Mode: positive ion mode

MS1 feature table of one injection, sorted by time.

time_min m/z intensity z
16.24 732.755 1.2e1 -
16.24 722.747 9.1e0 -
16.24 664.671 3.0e1 1
16.24 619.620 1.9e1 -
16.24 105.958 1.6e1 -
16.24 698.649 1.4e1 -
16.24 140.964 1.3e1 -
16.24 101.012 1.2e1 -
16.25 510.506 3.9e1 -
16.25 406.332 3.4e1 -
16.25 676.673 2.7e1 -
16.25 647.621 2.4e1 -
16.25 100.017 2.3e1 -
16.25 494.495 1.7e1 -
16.25 229.153 1.2e1 -
16.26 582.589 4.6e1 -
16.26 103.959 3.3e1 -
16.26 630.597 3.1e1 -
16.26 692.707 2.1e1 -
16.26 142.993 1.6e1 -
16.26 584.628 1.5e1 -
16.26 547.499 1.1e1 -
16.26 543.604 6.1e0 -
16.27 548.531 3.9e1 1
16.27 644.615 3.6e1 -
16.27 588.546 3.4e1 -
16.27 563.537 2.9e1 -
16.27 556.583 2.6e1 -
16.27 112.520 1.8e1 -
16.27 170.097 1.6e1 -
16.27 136.025 1.5e1 -
16.27 514.533 1.5e1 -
16.28 715.192 2.6e1 -
16.28 520.488 2.6e1 -
16.29 537.528 1.9e1 -
16.30 620.621 4.7e1 -
16.30 624.646 3.5e1 -
16.30 579.566 3.2e1 -
16.30 569.586 2.2e1 -
16.30 584.518 1.5e1 -
